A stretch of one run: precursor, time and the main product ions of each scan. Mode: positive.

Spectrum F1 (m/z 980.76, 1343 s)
m/z: 313.44,319.53,429.26,431.40,449.41,487.41,489.16,495.53,513.33,515.37,531.37,565.46,595.68,621.37,639.57,657.63,699.69,711.69,725.77,738.87,895.76,913.70,931.85,937.97
Rel. Int.: 8,6,7,6,45,4,6,10,11,10,4,4,7,10,100,62,53,13,6,7,46,68,10,5

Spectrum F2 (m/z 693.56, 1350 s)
m/z: 317.31,399.32,415.30,416.35,633.60,634.65,693.73
Rel. Int.: 25,8,33,10,100,27,3

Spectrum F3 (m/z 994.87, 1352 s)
m/z: 301.13,331.22,387.14,413.58,449.39,481.10,495.23,513.40,519.42,529.32,547.56,555.74,595.61,603.72,621.55,639.56,657.57,667.50,673.67,689.54,713.72,731.53,743.56,909.83,927.66,928.27,945.75,952.13
Rel. Int.: 5,4,6,5,16,4,9,13,5,4,4,4,4,5,38,73,72,8,4,4,14,6,8,41,100,4,16,7

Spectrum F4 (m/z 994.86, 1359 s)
m/z: 299.31,313.13,349.14,355.39,387.28,425.40,431.37,449.35,477.69,485.52,497.18,515.42,517.41,561.73,577.50,603.51,621.44,639.57,653.68,656.93,657.58,671.69,711.64,713.62,909.38,910.20,927.78,945.88
Rel. Int.: 8,5,10,7,5,21,4,36,5,9,5,6,6,5,6,26,51,74,8,5,100,6,6,45,45,13,72,13

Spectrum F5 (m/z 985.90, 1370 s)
m/z: 711.76,729.66,918.84,923.78,925.08,936.14,941.93,943.00,953.98,967.77,968.95
Rel. Int.: 3,3,3,3,6,3,18,13,3,100,58

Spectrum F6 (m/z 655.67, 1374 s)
m/z: 301.44,377.27,378.32,393.68,399.45,400.46,557.78,573.64,574.69,595.59,596.64
Rel. Int.: 9,14,4,2,43,9,2,15,11,100,32

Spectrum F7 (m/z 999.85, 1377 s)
m/z: 712.74,729.72,938.06,949.96,955.88,956.87,968.95,981.88,982.95
Rel. Int.: 3,2,3,6,26,9,2,100,47

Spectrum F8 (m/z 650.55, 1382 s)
m/z: 211.17,243.26,261.32,275.26,299.53,313.60,317.27,333.46,355.40,377.27,499.44,573.59,615.49,633.56
Rel. Int.: 7,3,51,3,3,3,31,3,80,100,9,55,39,45

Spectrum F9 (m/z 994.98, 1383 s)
m/z: 307.30,309.18,313.34,425.57,429.65,443.37,449.42,451.60,453.66,495.42,497.55,517.56,529.44,531.45,533.46,547.52,603.74,621.69,639.59,657.66,699.61,711.79,713.54,873.95,909.66,927.82,945.77,951.96
Rel. Int.: 9,5,6,7,12,21,65,14,14,8,5,8,5,5,7,6,13,28,85,90,8,11,77,8,77,100,6,14

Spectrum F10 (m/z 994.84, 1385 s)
m/z: 329.07,385.58,399.70,403.60,415.52,419.84,429.50,431.49,449.50,451.60,495.54,501.54,515.40,529.37,531.51,601.14,603.70,613.58,621.38,639.56,657.54,671.62,713.56,909.80,927.80,945.88,951.93,976.60
Rel. Int.: 4,5,9,4,4,4,12,11,43,10,5,4,12,4,10,5,11,5,18,100,80,7,44,65,78,7,14,5

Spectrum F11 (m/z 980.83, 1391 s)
m/z: 331.14,373.50,389.35,431.47,443.50,449.43,467.20,469.68,491.59,497.54,503.20,515.64,527.29,531.55,567.72,585.51,603.55,621.52,639.40,640.03,657.62,699.57,895.81,913.71,931.69,950.05,963.71
Rel. Int.: 5,3,6,7,10,39,5,5,6,4,7,3,4,4,3,9,9,32,43,3,62,55,35,100,6,3,9

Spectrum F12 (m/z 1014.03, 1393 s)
m/z: 729.57,730.85,963.80,964.99,969.92,970.95,981.70,995.87,996.91
Rel. Int.: 4,3,6,3,21,8,3,100,61

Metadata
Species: Celastrus orbiculatus
Instrument: Thermo LTQ
Dataset: 20200424 Celastrace orbiculatus CBNU
Repository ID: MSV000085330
